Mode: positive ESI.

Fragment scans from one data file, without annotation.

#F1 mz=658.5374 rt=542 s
658.5346 100

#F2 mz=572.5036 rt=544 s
572.5034 100

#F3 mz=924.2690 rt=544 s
114.0734 27
149.0450 23
167.0557 15
223.0636 13
225.0431 53
266.9995 17
268.9785 23
281.0511 18
283.0307 23
285.0098 52
299.0618 49
355.0700 100
359.0286 24
371.1012 48
429.0887 52
445.1193 17

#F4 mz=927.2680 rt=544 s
924.2691 100
925.2697 83
927.2680 43

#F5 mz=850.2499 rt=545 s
850.2501 100

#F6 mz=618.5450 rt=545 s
618.5449 100

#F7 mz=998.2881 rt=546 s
114.0733 14
149.0450 37
167.0554 14
225.0431 63
266.9991 23
268.9784 28
281.0510 26
283.0305 23
285.0097 63
299.0619 56
355.0699 100
359.0286 30
371.1011 46
429.0886 50
445.1196 14

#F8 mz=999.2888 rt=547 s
998.2884 100
999.2891 95

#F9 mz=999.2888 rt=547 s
149.0449 23
225.0427 20
281.0509 23
285.0097 43
299.0618 49
355.0699 100
356.0704 54
359.0283 34
371.1010 97
372.1017 52
429.0884 53
430.0890 42
445.1196 42
446.1204 35
503.1068 19
504.1085 19
964.2494 22
999.2899 62

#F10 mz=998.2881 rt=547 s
998.2884 100

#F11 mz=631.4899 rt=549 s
631.4886 100

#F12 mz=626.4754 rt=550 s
626.4757 100

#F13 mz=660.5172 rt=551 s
660.5175 100

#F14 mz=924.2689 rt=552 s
924.2687 100

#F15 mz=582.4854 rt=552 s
64.7210 5
582.4854 100

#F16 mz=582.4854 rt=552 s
582.4857 100

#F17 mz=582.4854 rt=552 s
64.7211 5
582.4858 100

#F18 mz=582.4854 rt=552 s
64.7210 5
582.4855 100

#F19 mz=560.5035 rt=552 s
542.4928 96
560.5061 100

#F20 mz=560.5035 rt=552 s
542.4929 100
560.5052 77

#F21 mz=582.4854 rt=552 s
64.7210 5
582.4853 100

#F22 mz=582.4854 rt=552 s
64.7210 5
582.4854 100

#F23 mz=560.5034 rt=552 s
542.4929 100
560.5059 77

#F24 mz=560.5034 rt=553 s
542.4929 100
560.5065 65

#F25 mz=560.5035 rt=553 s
93.0698 100

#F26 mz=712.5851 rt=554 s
439.3779 12
495.4406 20
694.5741 7
712.5825 100

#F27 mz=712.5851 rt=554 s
439.3781 42
467.4092 14
495.4406 71
712.5790 100

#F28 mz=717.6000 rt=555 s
717.6010 100

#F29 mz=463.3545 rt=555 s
463.3545 100

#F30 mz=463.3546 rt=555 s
463.3550 100

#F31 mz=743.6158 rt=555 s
81.0447 10
144.9821 46
146.9803 21
171.1491 3
202.0777 100
203.0809 13
421.3075 3
487.2993 8
488.3026 3
489.2972 4
560.5034 4
582.4853 7
583.4891 3
631.4904 5
633.5060 9
634.5096 3
638.5115 6
717.5998 3

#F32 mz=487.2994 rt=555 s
463.3546 45
464.3577 15
487.2993 100

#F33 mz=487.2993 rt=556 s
150.0101 13
200.0622 8
213.0335 12
214.0413 8
231.0442 11
487.2995 100

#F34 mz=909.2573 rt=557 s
908.7776 100
909.2573 60

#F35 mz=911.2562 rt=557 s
911.2469 100

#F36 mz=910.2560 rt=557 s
909.7852 79
910.2560 100

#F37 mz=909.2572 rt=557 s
355.0697 19
909.2545 100

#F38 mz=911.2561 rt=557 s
911.2438 100
911.7188 33

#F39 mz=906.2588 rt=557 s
149.0450 11
167.0557 6
221.0844 15
225.0429 11
239.0951 15
281.0515 6
285.0096 10
295.1037 5
299.0620 22
341.0177 5
344.9767 3
355.0699 43
359.0285 17
415.0353 4
429.0887 50
430.0876 4
503.1062 4
906.2589 100

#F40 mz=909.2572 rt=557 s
908.7760 100

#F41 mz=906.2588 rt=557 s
114.0733 15
149.0450 78
167.0555 23
221.0845 37
225.0430 59
239.0949 27
266.9988 14
268.9787 14
281.0510 27
283.0309 16
285.0097 38
299.0618 55
324.9857 11
341.0182 11
344.9763 15
355.0699 99
359.0283 33
429.0886 100

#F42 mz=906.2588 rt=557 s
114.0733 25
149.0451 63
167.0556 31
221.0847 34
225.0430 59
239.0948 35
268.9783 12
281.0516 21
283.0311 17
285.0099 36
299.0621 54
341.0185 12
344.9770 14
355.0699 85
359.0279 32
402.9641 12
415.0386 12
429.0885 100

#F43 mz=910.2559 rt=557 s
909.7823 100

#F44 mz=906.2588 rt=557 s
149.0450 8
167.0554 5
221.0846 13
225.0430 10
239.0951 14
281.0515 6
285.0097 9
295.1029 5
299.0618 19
341.0169 4
355.0701 43
356.0724 3
359.0287 16
415.0363 3
429.0887 54
430.0899 4
503.1068 4
906.2589 100

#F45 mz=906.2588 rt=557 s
114.0734 3
149.0449 11
167.0556 6
221.0845 14
225.0430 11
239.0951 16
281.0512 7
285.0099 10
295.1033 5
299.0619 20
341.0178 4
355.0699 40
359.0287 17
415.0367 4
429.0887 49
430.0887 3
503.1075 4
906.2589 100

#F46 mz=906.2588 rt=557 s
149.0451 10
167.0554 6
221.0847 13
225.0429 13
239.0950 15
281.0510 7
285.0099 9
299.0618 20
355.0700 41
359.0288 17
429.0889 48
906.2590 100

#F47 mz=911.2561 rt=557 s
911.2485 100
911.7197 28

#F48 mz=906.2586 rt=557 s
149.0449 11
167.0556 6
221.0846 14
225.0431 11
239.0951 15
281.0511 6
285.0096 10
295.1022 5
299.0620 17
341.0175 5
355.0701 40
356.0718 3
359.0286 17
415.0361 3
429.0888 50
430.0903 3
503.1078 4
906.2590 100

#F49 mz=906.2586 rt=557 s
114.0733 4
149.0450 11
167.0556 6
221.0846 14
225.0430 11
239.0952 16
281.0513 6
285.0099 9
295.1033 6
299.0620 20
341.0171 4
355.0700 46
359.0286 18
415.0361 5
429.0887 55
430.0905 5
503.1067 5
906.2587 100

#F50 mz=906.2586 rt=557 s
149.0449 14
221.0844 17
225.0430 11
239.0950 15
281.0511 8
285.0095 9
295.1031 5
299.0616 20
341.0172 7
355.0700 43
359.0284 15
429.0885 51
906.2587 100

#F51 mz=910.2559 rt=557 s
906.2588 100
907.2595 90
908.2579 79
910.2559 24

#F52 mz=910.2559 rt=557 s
910.2522 100

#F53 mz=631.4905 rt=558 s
70.1662 5
631.4908 100

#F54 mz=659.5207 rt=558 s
73.2808 5
659.5218 100

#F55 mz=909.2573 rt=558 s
355.0699 18
909.2551 100

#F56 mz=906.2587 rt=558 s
149.0450 12
167.0556 7
221.0845 16
225.0430 11
239.0951 16
281.0511 7
285.0098 10
295.1036 4
299.0619 19
341.0181 4
355.0699 40
359.0284 19
400.9848 3
415.0377 4
429.0885 52
430.0889 4
503.1066 4
906.2587 100

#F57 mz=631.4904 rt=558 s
70.1662 5
319.2241 1
631.4908 100

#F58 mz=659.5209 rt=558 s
73.2808 5
659.5216 100

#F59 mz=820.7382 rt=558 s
820.7382 100

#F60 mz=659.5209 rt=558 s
659.5215 100
